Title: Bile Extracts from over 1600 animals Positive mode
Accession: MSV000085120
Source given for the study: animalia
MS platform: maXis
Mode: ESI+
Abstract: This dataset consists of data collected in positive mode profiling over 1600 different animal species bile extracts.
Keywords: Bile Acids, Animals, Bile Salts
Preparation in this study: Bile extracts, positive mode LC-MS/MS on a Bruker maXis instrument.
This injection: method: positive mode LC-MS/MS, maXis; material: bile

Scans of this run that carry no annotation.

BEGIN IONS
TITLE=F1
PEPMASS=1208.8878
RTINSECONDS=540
146.9837 17
184.0752 74
625.5115 15
626.5139 8
749.4521 10
749.5096 28
750.5145 15
763.5206 20
775.5142 8
782.5517 13
796.5820 9
800.6215 11
806.5888 11
808.4264 11
808.5814 100
809.5331 26
809.5889 70
810.5882 41
811.5803 10
811.6344 11
812.6042 10
822.5753 36
822.6097 32
823.5817 25
824.6032 9
834.6019 27
835.5324 11
835.6061 13
END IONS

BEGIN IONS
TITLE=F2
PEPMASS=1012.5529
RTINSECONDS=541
146.9836 28
184.0748 5
603.5350 8
605.5682 4
625.4807 11
625.5200 23
626.5368 9
627.5131 5
725.4938 5
749.4735 17
749.5091 24
750.5211 16
751.5275 11
782.5386 7
782.5947 5
783.5125 6
806.5783 5
808.4368 4
808.5856 100
809.4150 5
809.4943 11
809.5822 41
810.5925 25
811.5972 19
822.6172 10
834.5999 7
876.5768 5
878.5714 4
END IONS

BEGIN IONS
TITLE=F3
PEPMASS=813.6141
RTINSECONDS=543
146.9834 35
147.9885 2
184.0735 100
185.0761 6
604.5397 3
605.5421 7
606.5498 3
625.5150 3
626.5162 5
627.5250 12
628.5317 7
750.5026 4
751.5226 8
752.5186 4
753.5343 2
809.5850 5
810.5973 10
811.6010 6
END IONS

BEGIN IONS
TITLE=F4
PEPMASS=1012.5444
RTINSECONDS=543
146.9861 45
164.9947 6
226.9607 9
336.9294 6
603.5527 6
625.5136 39
626.4891 10
627.5144 11
749.4460 17
749.4984 46
750.4623 6
750.5108 18
751.5263 24
752.5249 7
782.5412 7
808.3973 7
808.5854 100
809.4990 14
809.5806 75
810.4318 6
810.5994 66
811.6061 26
812.6063 6
822.5977 6
834.6240 6
835.6110 5
876.6068 7
878.6007 8
END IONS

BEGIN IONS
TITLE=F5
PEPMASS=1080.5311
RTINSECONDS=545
146.9854 25
184.0746 12
603.5139 7
625.5074 23
626.4196 9
626.4936 7
627.5399 11
749.5237 24
750.4964 17
751.5224 31
782.5704 19
806.5753 10
808.5847 100
809.5004 14
809.5896 58
810.4884 12
810.5928 100
811.5473 11
811.6130 33
812.5964 7
822.5584 13
822.6102 10
823.5671 11
832.5690 7
834.6179 11
835.5734 7
876.5308 12
876.5826 8
END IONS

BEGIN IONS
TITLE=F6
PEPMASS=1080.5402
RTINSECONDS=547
146.9810 15
625.5195 11
627.5264 7
749.4779 10
749.5305 9
750.5251 8
751.4316 6
751.5025 14
751.5490 13
752.5338 7
763.5367 6
796.5801 6
797.5674 7
808.4253 6
808.5814 100
809.4822 7
809.5925 50
810.4852 7
810.6032 80
811.5946 26
812.5695 7
812.6174 7
822.5096 6
822.6038 11
834.5897 7
876.5634 8
876.6175 6
878.5940 8
END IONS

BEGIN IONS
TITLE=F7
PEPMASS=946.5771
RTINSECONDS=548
146.9850 100
164.9959 7
184.0728 6
506.3492 7
603.5288 17
604.5303 10
605.5488 16
606.5345 8
625.4436 9
625.5148 35
626.5155 22
627.5237 32
628.5295 20
629.4932 6
629.5312 6
749.5035 42
750.5148 19
751.5169 43
752.5225 25
753.5571 6
808.4234 6
808.5879 74
809.5850 46
810.4261 7
810.4855 12
810.5976 85
811.6028 49
812.6089 17
END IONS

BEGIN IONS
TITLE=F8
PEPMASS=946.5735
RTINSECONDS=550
146.9826 92
164.9842 6
184.0718 6
603.5312 7
604.5348 8
605.5442 22
606.5678 8
625.5104 30
626.5203 14
627.5217 31
628.5328 12
629.5430 6
630.5704 4
749.5065 34
750.5129 18
751.4432 8
751.5223 40
752.5247 19
753.5276 5
808.5810 59
809.5047 8
809.5819 40
810.4162 5
810.5955 100
811.5991 47
812.6112 18
822.5861 5
823.6042 5
END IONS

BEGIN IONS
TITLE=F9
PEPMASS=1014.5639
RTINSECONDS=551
146.9846 27
226.9521 5
603.5228 5
605.5532 5
625.5019 9
626.5200 5
627.5363 14
628.5374 11
749.5140 20
750.4941 8
751.4523 6
751.5219 24
752.5364 7
808.3708 4
808.4206 4
808.4626 6
808.5833 71
809.5835 30
810.4336 4
810.5952 100
811.6026 30
812.5263 8
812.5918 11
813.5833 4
822.6023 10
876.4969 4
878.5660 5
879.5165 5
END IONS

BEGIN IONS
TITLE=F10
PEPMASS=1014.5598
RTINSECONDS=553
146.9851 45
164.9962 5
336.9231 4
603.5315 6
604.5068 4
605.5418 10
606.5494 3
625.5169 10
626.5113 5
627.5248 15
628.5298 8
749.5125 11
750.4753 6
750.5261 9
751.5242 28
752.5344 12
808.5810 63
809.4259 5
809.5811 26
810.3776 5
810.4612 4
810.5953 100
811.6016 48
812.6011 13
822.5946 7
876.5853 5
878.5171 4
878.5966 8
END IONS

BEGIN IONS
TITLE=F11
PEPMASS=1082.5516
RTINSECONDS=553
146.9811 18
184.0661 7
625.5222 7
627.4380 4
627.4813 5
627.5333 7
749.4954 12
750.5025 9
751.3924 4
751.5244 15
752.5182 14
753.5249 6
782.5718 4
808.4266 5
808.5858 50
809.4884 4
809.5752 24
810.5961 100
811.5959 50
812.5947 20
813.6370 4
822.5657 7
822.6116 9
823.5619 4
878.5817 9
879.5584 6
879.6075 6
890.5555 4
END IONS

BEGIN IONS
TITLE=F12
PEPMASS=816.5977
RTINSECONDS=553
146.9820 14
184.0742 100
185.0805 9
605.5139 2
607.5532 2
628.5415 5
629.5333 6
630.5511 3
639.5184 3
749.5115 2
751.5344 3
753.4614 4
753.5228 8
754.5422 4
759.5229 3
763.5274 4
808.5829 6
809.5860 3
810.5297 3
810.6038 9
811.6019 4
812.6094 19
813.4900 4
813.5534 7
813.6167 14
814.6036 8
END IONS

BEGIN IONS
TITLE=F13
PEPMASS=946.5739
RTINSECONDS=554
146.9835 100
164.9889 4
603.5375 7
605.4801 7
605.5480 12
606.5397 6
606.5660 5
625.5186 20
626.5060 6
627.5245 29
628.5380 19
748.5149 4
749.3931 4
749.5010 26
750.5186 11
751.5201 50
752.5250 19
753.5104 4
753.5560 3
808.5806 41
809.5142 9
809.5847 30
810.6009 87
811.4841 8
811.6066 40
812.4670 4
812.5978 11
822.5916 3
END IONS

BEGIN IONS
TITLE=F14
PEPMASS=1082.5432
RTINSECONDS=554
421.2357 5
625.5353 4
749.5074 7
751.5114 8
752.5181 5
808.4483 6
808.5803 55
809.4633 4
809.5701 22
810.3961 7
810.4899 12
810.5988 100
811.4882 7
811.6035 58
812.5003 4
812.5476 7
812.6050 14
822.5685 7
822.6120 7
823.5822 5
860.6016 4
876.5750 17
877.5596 6
878.5724 24
879.5400 7
879.5828 9
880.5765 6
946.5918 9
END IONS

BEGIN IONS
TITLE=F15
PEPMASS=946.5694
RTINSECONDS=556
146.9833 91
164.9922 11
603.5309 6
605.4814 5
605.5477 22
606.5598 8
625.5156 31
626.5142 13
627.4135 5
627.4528 6
627.5326 41
628.5275 15
749.5037 24
750.4822 8
750.5336 9
751.3925 7
751.5258 54
752.5219 23
753.5032 7
808.5828 52
809.5375 12
809.5865 19
810.4350 9
810.5955 100
811.5961 53
812.5308 7
812.6121 15
822.5984 4
END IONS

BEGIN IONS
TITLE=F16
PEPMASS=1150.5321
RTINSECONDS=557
104.1111 4
146.9832 20
184.0763 8
626.5168 6
627.5229 7
749.3771 4
749.4766 6
750.5258 5
751.5279 11
752.4948 5
752.5361 9
783.6015 4
784.5279 4
808.5713 45
809.5947 27
810.4580 5
810.5963 100
811.4121 5
811.6045 41
812.5273 5
812.6060 12
822.5682 4
822.6083 8
824.5656 5
876.5745 6
878.5859 22
879.5410 6
879.5900 6
END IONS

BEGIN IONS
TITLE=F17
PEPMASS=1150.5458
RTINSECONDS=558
146.9863 28
184.0702 12
625.5390 6
627.5172 12
749.4912 6
749.5255 11
750.5202 6
751.4816 11
751.5296 19
782.5823 8
783.5757 6
808.5831 41
809.5945 25
810.4509 11
810.6005 100
811.5143 18
811.6053 66
812.5630 8
812.6122 24
813.5963 10
822.5391 6
822.6174 16
834.5978 8
876.5591 13
877.5909 6
878.5839 29
879.5919 12
880.5707 10
END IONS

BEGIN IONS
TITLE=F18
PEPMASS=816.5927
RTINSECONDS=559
146.9512 3
146.9857 36
148.9875 6
184.0732 100
185.0765 14
607.5454 4
627.5164 5
628.5183 8
629.5549 4
630.5226 5
639.5351 5
751.4859 3
752.5297 4
753.4456 6
753.5204 15
754.4703 3
754.5246 4
754.5783 3
760.5284 4
763.4720 3
763.5265 6
765.5424 3
808.5880 5
810.5898 9
811.6074 5
812.5990 20
813.6060 21
814.6281 6
END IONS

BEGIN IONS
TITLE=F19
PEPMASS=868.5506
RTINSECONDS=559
146.9374 7
146.9823 100
164.9934 7
200.9566 7
226.9449 14
369.9026 7
603.5344 7
605.5563 20
606.5660 16
614.4745 6
625.5211 11
626.5139 7
627.5405 26
628.5323 13
749.5031 19
750.4691 10
751.5186 38
752.5301 11
797.5912 7
808.5591 20
809.4940 6
809.5710 20
810.5250 15
810.6002 56
811.4833 15
811.6050 30
812.5282 8
812.5850 9
END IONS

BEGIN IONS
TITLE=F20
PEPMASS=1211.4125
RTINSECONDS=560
146.9808 12
184.0782 10
625.5229 7
749.5253 7
751.4827 9
751.5420 11
752.5275 9
781.5658 7
782.5562 8
796.5344 8
808.4819 11
808.5898 61
809.5071 11
809.5572 15
810.6047 100
811.6025 60
812.6058 22
813.6118 8
822.5971 55
823.6136 22
832.5917 8
833.5978 11
834.5580 11
836.5626 8
876.5943 8
878.5698 10
878.6187 10
978.5339 8
END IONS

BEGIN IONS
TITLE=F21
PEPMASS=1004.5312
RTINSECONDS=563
126.0968 5
146.9887 29
158.9673 6
184.0799 8
200.9449 6
226.9402 10
611.4987 5
626.4785 5
627.4390 6
627.5403 28
628.5512 11
729.5114 5
749.4944 10
750.5105 5
751.5120 21
752.5413 16
784.5694 6
796.5787 12
797.6008 5
808.5719 28
809.5967 14
810.3879 8
810.5944 100
811.4944 7
811.6006 51
812.6094 7
826.6571 6
868.5530 5
END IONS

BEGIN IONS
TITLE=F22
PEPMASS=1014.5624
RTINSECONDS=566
146.9829 29
164.9944 3
226.9497 3
526.3339 3
605.5475 4
625.5167 5
626.5242 6
627.5240 16
628.5445 6
749.5060 12
750.4799 5
751.4025 3
751.5215 32
752.4756 5
752.5275 14
808.4420 3
808.5045 8
808.5858 27
809.5303 8
809.5981 18
810.5943 100
811.3937 3
811.6036 54
812.6044 16
813.6276 3
876.5729 3
878.5723 7
880.6047 3
END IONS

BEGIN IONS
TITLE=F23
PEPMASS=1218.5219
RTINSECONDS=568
146.9578 5
146.9877 17
184.0696 16
528.3421 5
627.5172 9
749.4926 5
751.5246 18
752.5006 7
775.5133 5
808.4948 5
808.5901 30
809.5812 17
810.4200 9
810.5997 100
811.4720 7
811.6021 59
812.5326 6
812.6010 19
822.5972 11
823.6029 6
834.5974 12
835.5397 8
835.6058 9
860.6315 6
876.5630 5
878.5828 12
879.5729 7
880.5596 7
END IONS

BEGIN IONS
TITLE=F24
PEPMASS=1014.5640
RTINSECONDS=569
146.9842 30
200.9524 2
226.9529 4
603.5369 2
605.5487 5
606.4949 2
625.5139 4
627.4922 5
627.5396 12
628.5260 4
629.5284 2
749.5066 11
751.4167 3
751.5106 16
752.4365 3
752.5266 12
753.5183 2
808.5878 32
809.5033 3
809.5861 11
810.5994 100
811.6017 46
812.6000 13
813.6085 4
822.6146 4
878.5928 5
879.5980 4
880.5973 3
END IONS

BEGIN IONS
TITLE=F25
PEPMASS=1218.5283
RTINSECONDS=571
146.9820 16
184.0779 5
605.5616 8
627.5328 6
749.5027 7
750.5138 4
751.4151 4
751.5215 21
782.5581 6
808.5762 30
809.5858 16
810.4642 8
810.6028 100
811.4456 8
811.6019 61
812.5955 13
813.6046 5
822.5932 7
823.5974 4
834.5613 8
834.6052 10
835.5919 8
876.5924 4
878.5222 5
878.5885 22
879.5307 5
880.5435 6
947.5526 4
END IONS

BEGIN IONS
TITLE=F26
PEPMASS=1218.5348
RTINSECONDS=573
146.9820 5
184.0704 5
626.4471 4
627.5433 5
749.4735 3
750.5099 5
751.5289 13
752.5078 6
808.4883 5
808.5840 26
809.5820 13
810.3787 4
810.4913 7
810.5976 100
810.7359 4
811.5428 12
811.5959 45
812.5567 6
812.6050 13
822.6061 5
826.5915 4
834.5950 7
835.6224 5
878.5710 15
879.5368 3
879.6080 7
946.5685 4
947.5855 7
END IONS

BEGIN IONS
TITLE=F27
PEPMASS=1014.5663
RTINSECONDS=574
146.9437 3
146.9831 27
200.9520 3
226.9437 3
336.9380 2
506.3742 2
605.5511 6
606.5552 3
625.5029 6
626.5093 4
626.5646 2
627.5292 15
628.5233 6
749.5204 5
750.5015 4
751.5226 24
752.5399 10
753.5355 3
808.4701 3
808.5775 28
809.5822 11
810.4184 4
810.5956 100
811.6007 49
812.6044 14
813.5822 3
878.5797 7
879.5895 3
END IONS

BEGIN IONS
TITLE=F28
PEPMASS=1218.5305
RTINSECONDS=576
146.9694 8
146.9865 15
184.0750 12
226.9513 7
420.8881 5
627.5292 9
628.5497 7
751.4498 8
751.5236 11
752.5242 11
808.5915 23
809.5760 17
810.4656 7
810.5962 100
811.6009 55
812.4716 5
812.5704 12
812.6069 11
813.6135 7
834.5410 5
834.6211 6
835.5935 11
876.5649 5
878.5562 21
879.5908 6
880.5967 5
946.5634 6
947.5728 5
END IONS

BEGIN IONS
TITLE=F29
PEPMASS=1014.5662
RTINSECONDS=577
146.9836 27
164.9943 4
200.9481 3
226.9504 6
336.9286 4
404.9194 3
605.5362 4
625.5184 9
626.5126 4
627.4527 3
627.5385 15
628.5381 10
749.5186 11
750.5186 8
751.5268 34
752.5326 11
753.5244 3
808.5918 22
809.5923 8
810.4087 3
810.6006 100
811.4853 6
811.6068 51
812.4793 4
812.5906 11
812.6188 13
813.6156 4
878.5860 5
END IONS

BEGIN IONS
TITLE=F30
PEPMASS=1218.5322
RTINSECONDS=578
146.9750 9
184.0746 10
226.9553 6
625.5104 5
627.5394 6
628.5496 6
630.5087 4
749.5198 7
751.5292 16
752.4360 4
752.5146 9
794.5809 4
808.5085 5
808.5814 25
809.5871 12
810.4276 6
810.5981 100
811.4902 9
811.6048 41
812.5483 4
812.6345 9
822.6013 6
823.5886 5
823.6296 4
834.6127 7
878.5961 12
879.5863 9
946.5706 8
END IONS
